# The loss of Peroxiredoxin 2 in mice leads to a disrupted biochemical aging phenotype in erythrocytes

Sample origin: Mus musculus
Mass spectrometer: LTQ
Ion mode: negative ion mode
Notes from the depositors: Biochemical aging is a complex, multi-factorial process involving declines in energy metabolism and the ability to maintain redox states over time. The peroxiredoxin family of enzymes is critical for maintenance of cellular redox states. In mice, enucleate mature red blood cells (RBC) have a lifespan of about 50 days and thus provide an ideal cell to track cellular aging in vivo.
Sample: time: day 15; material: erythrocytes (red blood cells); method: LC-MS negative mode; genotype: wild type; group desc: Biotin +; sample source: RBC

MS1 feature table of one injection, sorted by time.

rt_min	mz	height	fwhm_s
5.07	411.4	2.3e3	6
5.07	608.5	1.9e3	2
5.07	428.5	1.7e3	3
5.07	501.9	1.6e3	2
5.07	468.1	1.4e3	5
5.08	648.1	5.6e3	4
5.08	384.7	4.5e3	4
5.08	460.4	2.1e3	4
5.08	386.4	1.7e3	5
5.08	635.2	1.4e3	8
5.09	440.4	3.6e3	3
5.09	454.1	3.3e3	2
5.09	870.0	3.1e3	4
5.09	402.5	2.6e3	4
5.09	422.7	2.2e3	3
5.09	877.8	2.1e3	3
5.09	262.3	1.7e3	5
5.09	583.5	1.6e3	3
5.09	612.5	1.5e3	4
5.09	716.1	1.5e3	4
5.09	266.4	1.3e4	2
5.09	265.3	6.2e3	3
5.09	377.1	5.6e3	5
5.09	357.5	2.8e3	4
5.09	551.4	2.3e3	4
5.09	630.5	1.3e3	3
5.09	495.2	1.3e3	8
5.09	516.7	1.3e3	3
5.10	273.8	1.4e4	1
5.10	315.4	7.5e3	5
5.10	379.3	7.3e3	8
5.10	376.7	7.1e3	4
5.10	274.9	5.8e3	2
5.10	328.3	5.3e3	9
5.10	287.5	3.0e3	3
5.10	714.4	2.4e3	5
5.10	698.3	1.7e3	7
5.10	529.5	1.6e3	8
5.10	532.5	1.4e3	7
5.11	206.4	1.1e4	2
5.11	344.3	8.7e3	2
5.11	348.5	3.1e3	3
5.11	216.3	2.6e3	3
5.11	861.2	1.5e3	4
5.11	611.1	1.5e3	3
5.11	568.4	1.3e3	3
5.11	418.5	6.3e3	4
5.11	728.2	3.7e3	2
5.11	441.1	3.1e3	3
5.11	524.0	2.6e3	4
5.11	439.9	2.3e3	2
5.11	481.1	1.8e3	6
5.11	792.4	1.3e3	4
5.11	493.2	1.3e3	3
5.12	373.2	6.4e3	5
5.12	463.0	3.8e3	3
5.12	455.0	3.3e3	3
5.12	858.3	2.0e3	4
5.12	607.9	2.0e3	2
5.12	600.3	1.9e3	4
5.12	734.5	1.8e3	2
5.12	384.4	1.8e3	3
5.12	677.5	1.8e3	4
5.12	730.4	1.7e3	3
5.12	508.9	1.6e3	2
5.13	357.1	1.4e4	2
5.13	524.8	1.8e3	2
5.13	790.9	1.4e3	8
5.13	546.4	1.4e3	5
5.14	712.3	4.0e3	3
5.14	413.2	3.9e3	3
5.14	870.1	3.2e3	3
5.14	547.1	2.0e3	4
5.14	542.1	1.6e3	3
5.14	508.1	1.4e3	6
5.14	497.9	1.4e3	2
5.14	764.6	7.1e3	5
5.14	389.4	6.2e3	3
5.14	412.3	4.3e3	3
5.14	418.2	3.7e3	5
5.14	659.9	3.2e3	2
5.14	382.6	3.0e3	2
5.14	763.8	2.5e3	3
5.14	540.4	2.4e3	8
5.14	848.3	2.2e3	5
5.14	806.0	2.1e3	3
5.14	878.1	2.1e3	3
5.14	513.3	1.3e3	3
5.15	292.3	7.7e3	5
5.15	396.7	4.1e3	3
5.15	796.4	3.0e3	5
5.15	501.1	2.9e3	3
5.15	451.1	2.9e3	3
5.15	437.3	2.8e3	4
5.15	262.6	2.7e3	3
5.15	859.9	2.6e3	5
5.15	420.1	2.6e3	3
5.15	391.3	2.4e3	7
5.15	766.5	1.3e3	5
5.16	329.2	7.1e3	5
